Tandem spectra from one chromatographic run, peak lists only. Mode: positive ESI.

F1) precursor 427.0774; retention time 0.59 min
158.9967, 16%
170.9967, 25%
189.0069, 21%
201.0070, 40%
219.0181, 32%
243.0174, 39%
261.0279, 100%
279.0384, 57%
321.0489, 36%
427.0773, 15%

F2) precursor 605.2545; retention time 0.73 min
235.1443, 12%
281.1538, 8%
443.1447, 5%
443.2022, 100%
444.2043, 23%
605.2560, 38%

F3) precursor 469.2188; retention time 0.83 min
84.0810, 100%
85.0850, 6%
140.0685, 12%
272.1487, 13%
290.1650, 5%
469.2179, 29%

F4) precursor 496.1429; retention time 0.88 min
79.8728, 2%
139.9429, 2%
140.0698, 6%
281.1519, 3%
329.9950, 15%
333.1190, 3%
334.0940, 3%
347.0983, 4%
356.8080, 3%
496.1429, 100%

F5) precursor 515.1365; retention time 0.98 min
162.0551, 38%
163.0598, 7%
188.0727, 7%
190.0527, 13%
205.0993, 4%
208.0631, 9%
252.0982, 4%
263.1114, 16%
269.1469, 18%
515.1364, 100%

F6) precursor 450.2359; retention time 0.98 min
85.0291, 4%
140.0683, 92%
177.0563, 4%
450.2328, 100%

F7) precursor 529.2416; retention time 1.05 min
146.0601, 21%
188.0706, 100%
189.0741, 12%
205.0974, 31%
206.1007, 5%

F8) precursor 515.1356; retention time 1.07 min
140.0685, 9%
146.0602, 14%
162.0553, 31%
163.0607, 7%
188.0708, 53%
190.0529, 9%
205.0974, 13%
252.0996, 6%
263.1110, 13%
515.1358, 100%

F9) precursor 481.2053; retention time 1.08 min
140.0683, 62%
259.1233, 10%
277.1295, 65%
278.1315, 11%
302.1242, 33%
303.1325, 7%
319.1163, 4%
319.1513, 100%
320.1537, 20%
481.2036, 28%

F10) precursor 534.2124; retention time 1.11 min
110.0612, 6%
144.0830, 5%
146.0602, 24%
162.0552, 26%
168.0657, 13%
188.0707, 100%
189.0768, 14%
190.0507, 9%
205.0972, 31%
208.0637, 7%

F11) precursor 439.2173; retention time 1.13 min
128.0721, 6%
140.0699, 8%
177.0568, 6%
311.0354, 2%
352.1902, 6%
365.1816, 14%
391.1938, 10%
409.2060, 49%
410.2082, 12%
439.2163, 100%

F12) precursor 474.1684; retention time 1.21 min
109.0285, 6%
127.0392, 6%
162.0552, 66%
163.0589, 7%
190.0501, 21%
208.0609, 19%
302.1237, 6%
345.1311, 100%
346.1335, 20%
474.1740, 7%

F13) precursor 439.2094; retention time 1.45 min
104.1071, 30%
109.0296, 2%
140.0701, 8%
146.0603, 17%
149.0750, 2%
174.0567, 2%
177.0572, 8%
213.1266, 5%
318.0591, 3%
439.2079, 100%

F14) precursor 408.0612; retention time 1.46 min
238.0388, 16%
256.0537, 11%
264.0178, 90%
265.0260, 11%
273.0255, 6%
282.0001, 5%
282.0282, 100%
283.0364, 12%
336.0453, 9%
408.0618, 45%

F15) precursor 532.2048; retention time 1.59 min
85.0293, 4%
127.0406, 5%
146.0602, 16%
162.0550, 37%
174.0551, 11%
190.0497, 14%
192.0683, 9%
208.0605, 26%
318.0974, 7%
532.1998, 100%

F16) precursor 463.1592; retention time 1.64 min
85.0292, 3%
86.0971, 4%
120.0822, 6%
121.0295, 3%
163.0412, 11%
170.0941, 5%
205.0473, 67%
266.0792, 9%
267.0863, 5%
463.1576, 100%

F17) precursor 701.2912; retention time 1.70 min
232.0708, 9%
233.0782, 9%
329.1474, 14%
330.1462, 6%
395.1315, 100%
396.1347, 19%

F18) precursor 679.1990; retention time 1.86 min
109.0285, 13%
127.0393, 6%
162.0551, 100%
163.0585, 9%
190.0499, 42%
208.0605, 24%
270.0753, 7%
316.0811, 8%
334.0921, 7%
478.1357, 4%

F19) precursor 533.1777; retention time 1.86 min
109.0295, 11%
136.0774, 8%
140.0701, 12%
147.0442, 16%
162.0551, 100%
163.0607, 9%
165.0566, 9%
182.0837, 12%
190.0499, 29%
208.0606, 23%

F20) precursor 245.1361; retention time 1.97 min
86.0966, 21%
87.0998, 1%
124.0872, 2%
132.1036, 1%
245.1359, 100%

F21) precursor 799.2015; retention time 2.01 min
162.0572, 7%
185.0421, 73%
191.0553, 13%
203.0522, 15%
231.0475, 41%
232.0552, 6%
396.0902, 11%
426.1010, 100%
427.1039, 21%
495.0918, 6%

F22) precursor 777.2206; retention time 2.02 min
147.0443, 27%
166.0500, 87%
177.0549, 32%
194.0450, 100%
196.0606, 59%
212.0554, 37%
224.0555, 92%
225.0629, 14%
242.0660, 23%
265.1544, 14%

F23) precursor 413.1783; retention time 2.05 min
85.0292, 1%
86.0972, 2%
89.0606, 2%
97.0292, 1%
127.0407, 1%
133.0876, 1%
148.0408, 1%
251.1290, 2%
358.1883, 1%
413.1790, 100%

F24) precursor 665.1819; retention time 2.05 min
109.0297, 14%
127.0391, 7%
162.0551, 100%
163.0586, 10%
190.0499, 38%
191.0562, 5%
208.0606, 27%
270.0760, 8%
316.0822, 9%
334.0921, 5%

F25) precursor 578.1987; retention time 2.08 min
130.0651, 5%
140.0706, 8%
157.0762, 25%
203.0816, 100%
204.0851, 13%
214.0712, 7%
325.1183, 12%
342.1451, 27%
343.1485, 6%

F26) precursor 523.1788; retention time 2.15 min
97.0283, 7%
155.1179, 9%
166.0500, 80%
167.0535, 8%
194.0448, 100%
195.0484, 9%
212.0554, 56%
213.0590, 8%
281.0809, 6%
295.0959, 16%

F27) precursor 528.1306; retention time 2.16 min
86.0973, 10%
121.0295, 7%
229.0711, 9%
243.1744, 7%
317.0495, 5%
317.0843, 100%
318.0879, 17%
335.0948, 26%
363.0906, 21%

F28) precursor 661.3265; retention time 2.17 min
145.0284, 14%
162.0551, 22%
177.0547, 79%
178.0585, 15%
180.0880, 64%
190.0502, 11%
234.1125, 24%
332.1393, 10%
461.2464, 11%
661.3270, 100%

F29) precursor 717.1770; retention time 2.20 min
147.0443, 27%
162.0574, 11%
204.1053, 15%
282.0323, 5%
392.1024, 9%
536.1391, 28%
537.1500, 8%
546.1050, 9%
554.1542, 5%
717.1763, 100%

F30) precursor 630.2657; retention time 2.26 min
145.0284, 13%
162.0551, 72%
163.0589, 7%
177.0548, 100%
178.0582, 12%
190.0500, 21%
208.0605, 14%
279.1701, 55%
280.1732, 11%
630.2651, 9%

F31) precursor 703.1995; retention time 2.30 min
109.0285, 9%
127.0390, 4%
162.0551, 100%
163.0586, 11%
190.0499, 37%
191.0534, 5%
208.0606, 21%
270.0760, 6%
316.0816, 7%
334.0921, 6%

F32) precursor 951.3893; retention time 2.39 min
147.0442, 100%
148.0474, 9%
162.0551, 37%
190.0500, 12%
204.1021, 45%
274.1914, 8%
292.2015, 15%
438.2380, 9%
789.3347, 22%
790.3372, 12%

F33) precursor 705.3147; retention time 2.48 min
109.0285, 18%
146.0602, 100%
147.0442, 64%
162.0551, 78%
174.0551, 43%
190.0499, 30%
192.0656, 27%
204.1022, 21%
208.0606, 27%
705.3134, 19%

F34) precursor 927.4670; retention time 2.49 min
204.1028, 5%
314.1833, 6%
438.2379, 5%
460.2208, 37%
461.2251, 10%
490.2312, 100%
491.2346, 29%

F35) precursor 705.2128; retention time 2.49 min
109.0285, 20%
127.0391, 13%
146.0601, 100%
147.0442, 54%
162.0550, 79%
174.0551, 45%
190.0499, 37%
192.0659, 31%
204.1022, 23%
208.0608, 33%

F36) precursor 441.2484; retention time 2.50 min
147.0441, 87%
148.0474, 86%
149.0497, 37%
204.1023, 67%
205.1055, 100%
206.1079, 67%
292.2014, 24%
293.2047, 55%
294.2072, 63%
441.2481, 27%

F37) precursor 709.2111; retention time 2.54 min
109.0285, 8%
127.0406, 8%
162.0551, 100%
163.0587, 10%
190.0499, 38%
191.0536, 5%
208.0606, 39%
316.0817, 5%
334.0919, 10%
352.1035, 6%

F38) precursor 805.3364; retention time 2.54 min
147.0442, 39%
162.0551, 100%
163.0412, 53%
190.0500, 28%
204.1021, 72%
208.0638, 14%
220.0978, 13%
292.2008, 18%
454.2350, 14%
805.3319, 41%

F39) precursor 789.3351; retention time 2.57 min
119.0492, 7%
147.0441, 100%
148.0475, 10%
162.0551, 30%
190.0499, 9%
203.1180, 6%
204.1021, 42%
292.2016, 12%
438.2387, 8%
789.3348, 25%

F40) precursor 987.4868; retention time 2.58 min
490.2311, 100%
491.2346, 33%
520.2419, 98%
521.2451, 30%

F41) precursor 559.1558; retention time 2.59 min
109.0283, 10%
127.0389, 7%
147.0442, 5%
162.0550, 100%
163.0586, 9%
177.0547, 10%
190.0499, 33%
208.0605, 27%

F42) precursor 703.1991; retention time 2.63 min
109.0285, 9%
127.0390, 5%
162.0550, 100%
163.0585, 10%
190.0499, 36%
191.0533, 4%
208.0605, 24%
270.0760, 7%
316.0813, 7%
334.0918, 7%

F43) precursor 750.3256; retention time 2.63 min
121.0285, 32%
145.0285, 26%
147.0441, 65%
162.0549, 16%
177.0547, 100%
178.0583, 14%
204.1021, 68%
292.2013, 21%
468.2493, 19%
750.3232, 44%

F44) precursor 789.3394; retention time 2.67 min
146.0601, 73%
147.0442, 100%
162.0552, 48%
163.0391, 40%
174.0550, 20%
192.0658, 13%
204.1021, 85%
205.1059, 13%
292.2021, 25%
789.3486, 49%

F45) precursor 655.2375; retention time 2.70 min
147.0462, 10%
162.0571, 13%
177.0567, 6%
190.0524, 6%
205.0473, 100%
206.0537, 10%
249.0770, 6%
445.1556, 5%
459.1722, 7%
655.2371, 75%

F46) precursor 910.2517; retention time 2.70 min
109.0286, 9%
127.0392, 6%
162.0550, 100%
163.0586, 9%
190.0499, 41%
191.0532, 5%
208.0606, 28%
270.0757, 6%
316.0815, 7%
334.0919, 9%

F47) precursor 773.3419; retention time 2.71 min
119.0492, 7%
146.0602, 22%
147.0442, 100%
148.0475, 10%
174.0551, 8%
204.1022, 40%
274.1912, 7%
292.2015, 13%
438.2395, 8%
773.3399, 25%

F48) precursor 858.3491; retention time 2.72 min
121.0285, 9%
162.0573, 34%
177.0551, 12%
190.0498, 13%
207.0653, 23%
208.0642, 12%
490.2311, 58%
491.2344, 16%
520.2432, 12%
858.3431, 100%

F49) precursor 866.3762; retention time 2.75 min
145.0285, 31%
162.0550, 30%
175.0390, 20%
177.0547, 100%
178.0579, 12%
207.0653, 60%
234.1125, 49%
322.2118, 19%
498.2599, 16%
866.3708, 25%

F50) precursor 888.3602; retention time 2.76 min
127.0406, 22%
151.0392, 22%
161.0598, 27%
162.0551, 100%
175.0393, 22%
190.0497, 31%
194.0445, 33%
207.0652, 47%
520.2415, 49%
888.3543, 90%

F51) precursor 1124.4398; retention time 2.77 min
109.0297, 9%
119.0505, 11%
146.0601, 26%
147.0442, 100%
148.0491, 8%
162.0552, 44%
190.0500, 17%
204.1021, 31%
207.0682, 8%
208.0634, 8%

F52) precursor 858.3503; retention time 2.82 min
147.0444, 20%
162.0552, 55%
177.0546, 33%
190.0502, 23%
207.0653, 18%
208.0639, 17%
490.2318, 47%
491.2357, 15%
520.2420, 21%
858.3425, 100%

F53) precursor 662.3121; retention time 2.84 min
146.0602, 21%
147.0442, 50%
162.0572, 35%
177.0546, 100%
191.0704, 27%
192.0782, 94%
204.1021, 86%
292.2011, 21%
321.0753, 27%
662.3076, 86%

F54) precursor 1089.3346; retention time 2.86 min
109.0285, 16%
140.0682, 17%
146.0603, 27%
147.0441, 18%
162.0551, 100%
175.0390, 27%
177.0548, 17%
190.0499, 45%
207.0654, 73%
208.0646, 27%

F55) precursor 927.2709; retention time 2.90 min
109.0286, 15%
146.0604, 16%
147.0441, 32%
162.0551, 100%
175.0392, 30%
177.0574, 13%
190.0528, 37%
207.0653, 73%
208.0647, 25%
334.0925, 11%

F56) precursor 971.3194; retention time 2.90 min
109.0296, 18%
127.0401, 13%
146.0620, 19%
147.0456, 15%
162.0550, 100%
163.0606, 12%
177.0551, 24%
190.0505, 39%
207.0652, 35%
208.0636, 17%

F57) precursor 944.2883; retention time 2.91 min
109.0284, 16%
145.0302, 11%
146.0603, 19%
147.0442, 15%
162.0551, 100%
163.0604, 12%
177.0545, 35%
190.0500, 35%
207.0653, 33%
208.0639, 30%

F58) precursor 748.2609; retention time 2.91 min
147.0440, 24%
149.0600, 32%
162.0551, 72%
167.0704, 43%
177.0549, 57%
181.0496, 60%
181.0887, 23%
190.0499, 22%
191.0703, 100%
209.0811, 91%

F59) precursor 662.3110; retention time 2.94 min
147.0443, 42%
162.0572, 21%
177.0547, 41%
191.0704, 24%
192.0782, 100%
204.1021, 31%
353.1024, 18%
428.1694, 25%
516.2696, 32%
662.3077, 54%

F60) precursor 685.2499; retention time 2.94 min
146.0601, 15%
147.0442, 38%
162.0549, 28%
204.1024, 19%
205.0473, 100%
232.0710, 23%
249.0733, 21%
445.1471, 25%
459.1623, 27%
685.2457, 82%

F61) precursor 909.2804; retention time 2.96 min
146.0602, 30%
147.0441, 16%
162.0550, 100%
177.0549, 52%
190.0500, 34%
207.0651, 29%
208.0637, 20%
232.0704, 22%
571.1778, 30%
909.2787, 73%

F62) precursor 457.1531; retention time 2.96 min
86.0975, 4%
130.0516, 4%
147.0460, 4%
177.0550, 6%
217.0478, 7%
232.0496, 5%
232.0707, 100%
233.0749, 17%
457.1528, 53%

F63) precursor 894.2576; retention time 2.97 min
109.0285, 19%
127.0391, 11%
146.0601, 46%
162.0551, 100%
163.0587, 11%
174.0551, 24%
190.0500, 43%
192.0657, 13%
207.0650, 13%
208.0603, 29%

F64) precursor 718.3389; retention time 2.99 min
119.0492, 16%
147.0442, 100%
148.0475, 10%
162.0552, 5%
203.1180, 7%
204.1022, 38%
274.1913, 6%
292.2019, 8%
438.2385, 6%
718.3337, 28%

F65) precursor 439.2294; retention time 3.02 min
119.0494, 8%
147.0442, 100%
148.0476, 12%
177.0546, 16%
204.1022, 82%
205.1056, 16%
275.1748, 15%
292.2012, 20%
293.1904, 37%
294.1883, 11%

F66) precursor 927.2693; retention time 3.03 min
146.0602, 52%
147.0442, 17%
162.0551, 100%
174.0552, 27%
175.0390, 35%
177.0547, 16%
190.0500, 40%
192.0686, 20%
207.0654, 88%
208.0651, 29%

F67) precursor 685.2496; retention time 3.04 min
109.0285, 19%
131.0494, 23%
146.0621, 46%
147.0460, 18%
162.0551, 100%
174.0576, 18%
190.0527, 35%
205.0472, 31%
207.0662, 19%
685.2452, 41%

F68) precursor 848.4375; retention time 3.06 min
146.0603, 40%
147.0442, 100%
162.0551, 64%
174.0577, 21%
177.0574, 21%
190.0500, 24%
204.1023, 67%
207.0651, 18%
213.1277, 30%
830.4286, 21%

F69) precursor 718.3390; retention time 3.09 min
119.0492, 14%
147.0442, 100%
148.0475, 11%
162.0550, 14%
204.1021, 55%
207.0687, 10%
555.2720, 8%
572.2963, 18%
573.3032, 8%
718.3344, 32%

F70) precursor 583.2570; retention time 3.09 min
147.0461, 15%
167.0706, 41%
177.0573, 14%
199.1118, 40%
213.1304, 15%
227.1069, 100%
228.1141, 16%
245.1212, 11%
389.1609, 22%
583.2653, 31%

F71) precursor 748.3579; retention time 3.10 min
119.0494, 28%
145.0305, 26%
146.0621, 27%
147.0440, 54%
162.0551, 42%
177.0547, 100%
191.0706, 19%
204.1022, 33%
209.0840, 16%
234.1163, 38%

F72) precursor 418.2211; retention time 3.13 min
86.0974, 9%
147.0458, 10%
162.0573, 16%
167.0708, 18%
173.0619, 6%
305.1350, 30%
315.0888, 5%
330.1151, 11%
339.2568, 9%
418.2202, 100%

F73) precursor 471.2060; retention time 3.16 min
119.0508, 10%
145.0287, 19%
147.0441, 24%
175.0392, 45%
177.0547, 79%
178.0607, 8%
207.0655, 100%
208.0717, 12%
265.1544, 28%
295.1645, 19%

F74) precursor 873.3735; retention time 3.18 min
109.0285, 7%
146.0601, 17%
162.0573, 25%
177.0573, 11%
190.0526, 7%
207.0655, 11%
433.1735, 100%
434.1766, 29%
463.1840, 99%
464.1871, 29%

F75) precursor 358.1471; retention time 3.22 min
85.0295, 9%
127.0406, 8%
155.0337, 9%
177.0571, 10%
211.0610, 19%
255.0839, 47%
256.0909, 7%
311.1460, 100%
312.1493, 21%
358.1473, 21%

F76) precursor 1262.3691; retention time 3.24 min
109.0285, 15%
146.0602, 72%
162.0551, 100%
174.0551, 27%
175.0392, 17%
190.0500, 35%
192.0657, 16%
207.0653, 53%
208.0640, 16%
316.0824, 14%

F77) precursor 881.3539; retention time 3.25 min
146.0602, 14%
147.0445, 6%
162.0551, 25%
174.0555, 5%
175.0395, 6%
177.0547, 13%
190.0497, 9%
207.0654, 15%
463.1839, 100%
464.1875, 29%

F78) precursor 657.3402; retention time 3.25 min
127.0403, 7%
130.0654, 23%
145.0286, 16%
162.0551, 23%
177.0548, 100%
207.0683, 7%
213.1275, 71%
214.1312, 14%
215.1465, 15%
265.1547, 41%

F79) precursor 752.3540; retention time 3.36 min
131.0492, 100%
162.0572, 16%
163.0754, 62%
177.0551, 13%
187.1509, 16%
205.0473, 30%
213.1275, 84%
214.1311, 15%
231.1382, 46%
375.1809, 16%

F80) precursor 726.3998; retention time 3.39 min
146.0616, 9%
147.0442, 100%
148.0494, 14%
162.0553, 19%
177.0547, 17%
204.1019, 41%
207.0687, 14%
213.1304, 12%
580.3695, 11%
726.3971, 30%

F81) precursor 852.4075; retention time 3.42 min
146.0617, 2%
162.0549, 5%
177.0547, 5%
190.0501, 2%
207.0651, 3%
460.1595, 2%
460.2207, 46%
461.2235, 15%
575.5035, 5%
852.4044, 100%

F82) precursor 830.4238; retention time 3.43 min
147.0441, 100%
204.1021, 63%
213.1275, 68%
214.1308, 12%
274.1910, 12%
292.2015, 19%
438.2388, 13%
812.4117, 45%
813.4150, 27%
814.4233, 12%

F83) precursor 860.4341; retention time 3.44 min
145.0285, 25%
147.0441, 28%
177.0547, 100%
204.1021, 74%
213.1275, 98%
214.1308, 17%
292.2016, 29%
468.2494, 41%
842.4225, 36%
843.4259, 24%

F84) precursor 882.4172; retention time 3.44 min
146.0600, 9%
162.0549, 13%
177.0552, 8%
190.0523, 5%
207.0656, 8%
213.1273, 6%
314.1839, 6%
490.2311, 78%
491.2352, 20%
882.4150, 100%

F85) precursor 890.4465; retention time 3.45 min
145.0284, 25%
177.0548, 100%
213.1275, 59%
214.1312, 12%
234.1126, 57%
322.2122, 31%
498.2601, 31%
872.4337, 25%
873.4353, 15%
874.4479, 15%

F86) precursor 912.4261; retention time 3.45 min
146.0602, 62%
147.0443, 38%
162.0550, 100%
174.0577, 25%
177.0546, 37%
190.0497, 39%
207.0654, 50%
463.1908, 20%
520.2415, 58%
912.4220, 75%

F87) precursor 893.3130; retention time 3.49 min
145.0285, 20%
146.0603, 25%
162.0573, 37%
177.0548, 100%
205.0474, 58%
207.0653, 24%
213.1273, 20%
215.1435, 25%
234.1125, 35%
893.3239, 20%

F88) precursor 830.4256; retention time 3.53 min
147.0442, 100%
148.0477, 11%
204.1021, 78%
213.1276, 62%
292.2016, 13%
666.3751, 23%
667.3812, 12%
812.4123, 53%
813.4162, 35%
814.4274, 15%

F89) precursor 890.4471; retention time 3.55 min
145.0286, 25%
177.0548, 100%
213.1276, 56%
234.1126, 62%
305.1911, 10%
322.2127, 20%
498.2601, 22%
696.3867, 14%
872.4337, 27%
873.4382, 17%

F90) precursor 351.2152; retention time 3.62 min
90.9775, 10%
123.1177, 4%
127.0408, 3%
162.0551, 62%
163.0604, 3%
177.0567, 5%
190.0524, 12%
208.0644, 8%
230.1438, 13%
351.2146, 100%

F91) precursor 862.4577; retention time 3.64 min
127.0407, 14%
145.0288, 28%
147.0461, 19%
162.0551, 28%
177.0548, 100%
204.1021, 26%
215.1434, 37%
234.1134, 14%
468.2492, 24%
844.4363, 20%

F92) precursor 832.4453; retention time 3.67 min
119.0493, 12%
147.0441, 100%
162.0549, 13%
175.0368, 29%
204.1020, 64%
215.1434, 37%
292.2014, 12%
814.4293, 26%
815.4285, 18%
832.4404, 14%

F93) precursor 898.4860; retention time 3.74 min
119.0506, 10%
147.0441, 100%
148.0478, 13%
162.0574, 14%
177.0572, 9%
204.1021, 50%
274.1960, 9%
292.2062, 10%
463.1854, 22%
464.1879, 13%

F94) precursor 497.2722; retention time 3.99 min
86.0971, 5%
103.8841, 5%
115.0768, 25%
131.0723, 6%
145.0296, 8%
147.0461, 7%
177.0568, 10%
201.7731, 5%
389.0602, 7%
497.2716, 100%

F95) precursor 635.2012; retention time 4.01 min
109.0293, 1%
145.0300, 5%
147.0453, 1%
177.0548, 12%
178.0604, 1%
207.0690, 1%
462.7754, 1%
619.1758, 2%
620.1836, 2%
635.2006, 100%

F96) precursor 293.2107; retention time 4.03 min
79.0551, 26%
81.0701, 40%
90.9776, 24%
93.0708, 30%
95.0856, 46%
107.0856, 100%
125.0977, 26%
133.1014, 38%
151.1121, 46%
275.2003, 94%

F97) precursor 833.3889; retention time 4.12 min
145.0286, 19%
177.0548, 100%
178.0583, 10%
213.1276, 70%
214.1308, 12%
265.1547, 46%
266.1575, 7%
441.2017, 28%
442.2053, 9%
575.5028, 16%

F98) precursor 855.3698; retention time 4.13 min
127.0402, 5%
162.0569, 5%
207.0671, 4%
283.0184, 50%
290.8064, 5%
304.9114, 5%
463.1841, 100%
464.1956, 25%
613.8042, 5%
855.3693, 90%

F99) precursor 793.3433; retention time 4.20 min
167.0705, 100%
173.0622, 17%
181.0496, 36%
213.1274, 78%
214.1336, 14%
215.1432, 32%
233.0837, 15%
387.1508, 16%
417.1554, 43%
418.1592, 19%

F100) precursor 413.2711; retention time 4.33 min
81.0707, 38%
90.9775, 41%
97.0658, 30%
99.0804, 29%
118.0873, 100%
119.0873, 30%
177.9471, 27%
182.1554, 34%
274.0549, 25%
288.9245, 34%

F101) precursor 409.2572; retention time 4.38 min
80.9482, 3%
81.0709, 1%
86.0973, 1%
90.9775, 2%
121.1023, 1%
269.1384, 2%
319.1988, 2%
322.3132, 2%
337.2090, 4%
409.2563, 100%

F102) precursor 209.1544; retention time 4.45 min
80.9491, 8%
84.9609, 58%
85.9643, 7%
102.9717, 11%
125.9883, 6%
143.9991, 14%
145.0008, 10%
149.0622, 12%
192.1053, 12%
209.1575, 100%

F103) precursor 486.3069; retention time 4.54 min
90.9774, 11%
134.9828, 8%
180.0939, 6%
292.2666, 6%
375.2849, 12%
450.2950, 29%
468.2953, 83%
469.2437, 9%
469.3085, 29%
486.3071, 100%

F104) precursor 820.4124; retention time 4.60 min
213.1276, 100%
214.1312, 18%
231.1381, 33%
232.1413, 6%
357.1696, 9%
375.1807, 21%
376.1835, 5%
393.1983, 6%

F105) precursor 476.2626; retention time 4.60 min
129.0565, 5%
133.0649, 100%
134.0695, 6%
151.0770, 5%
206.1055, 5%
279.1264, 5%
297.1339, 30%
298.1417, 4%
409.2601, 5%
460.3369, 17%

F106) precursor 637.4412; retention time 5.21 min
323.1953, 12%
341.2065, 100%
342.2098, 22%

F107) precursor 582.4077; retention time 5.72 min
93.0711, 52%
105.0714, 53%
107.0870, 60%
119.0873, 100%
121.1030, 62%
133.1032, 80%
145.1034, 93%
157.1038, 61%
159.1195, 58%
173.1354, 54%

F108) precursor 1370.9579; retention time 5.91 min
383.1408, 22%
439.2031, 50%
495.2656, 92%
496.2690, 29%
551.3282, 45%
552.3307, 17%
607.3912, 58%
608.3940, 22%
663.4537, 100%
664.4572, 45%

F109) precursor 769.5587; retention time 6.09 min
242.1537, 20%
270.1485, 20%
288.1586, 35%
306.1691, 22%
316.1537, 20%
334.1644, 82%
335.1681, 17%
352.1755, 100%
353.1787, 21%
408.2381, 27%

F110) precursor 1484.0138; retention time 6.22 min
134.9829, 11%
184.0734, 32%
519.2924, 35%
520.2973, 13%
597.4954, 8%
629.4871, 9%
709.4919, 8%
797.5174, 100%
798.5218, 66%
799.5269, 17%

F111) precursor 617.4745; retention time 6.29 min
195.0992, 24%
235.1305, 31%
236.1339, 4%
335.2190, 94%
336.2224, 20%
617.4752, 100%

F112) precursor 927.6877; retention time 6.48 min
195.0992, 18%
335.2189, 98%
336.2221, 19%
507.3297, 26%
547.3599, 17%
615.4596, 100%
616.4627, 47%
647.4486, 41%
648.4532, 18%
927.6895, 94%

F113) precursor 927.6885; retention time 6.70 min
195.0991, 29%
235.1307, 14%
335.2191, 100%
336.2227, 16%
507.3275, 8%
615.4621, 18%
616.4662, 10%
617.4763, 9%
647.4495, 13%
927.6892, 30%

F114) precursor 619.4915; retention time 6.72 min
195.0993, 41%
196.1028, 5%
235.1307, 27%
335.2193, 100%
336.2228, 23%
619.4915, 96%

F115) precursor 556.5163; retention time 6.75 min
94.0661, 2%
125.0236, 4%
167.0341, 20%
168.0399, 2%
185.0473, 4%
203.0580, 2%
262.2541, 3%
315.1848, 1%
538.5085, 2%
556.5094, 100%

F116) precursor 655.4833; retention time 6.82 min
225.0759, 3%
264.1229, 8%
265.1261, 6%
282.1330, 5%
283.1365, 4%
317.2087, 46%
318.2119, 9%
339.2899, 4%
373.2348, 12%
655.4910, 100%

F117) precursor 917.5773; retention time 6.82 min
503.2439, 100%
504.2477, 31%
565.2455, 62%
579.2598, 75%
580.2631, 34%
607.2546, 53%
639.2806, 62%
885.5541, 60%
886.5560, 41%
917.5724, 37%

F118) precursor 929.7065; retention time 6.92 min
195.1022, 15%
335.2191, 65%
336.2288, 13%
507.3355, 15%
547.3714, 13%
617.4750, 90%
618.4793, 42%
647.4450, 35%
648.4672, 14%
929.7092, 100%

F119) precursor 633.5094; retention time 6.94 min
249.1461, 33%
250.1500, 6%
335.2193, 5%
349.2354, 99%
350.2386, 23%
633.5067, 100%

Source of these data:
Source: Zea mays
MS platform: Q-Exactive
Preparation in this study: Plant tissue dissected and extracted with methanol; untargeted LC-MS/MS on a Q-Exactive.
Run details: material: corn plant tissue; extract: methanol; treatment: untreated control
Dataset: Corn-Bacillus Interaction V
MassIVE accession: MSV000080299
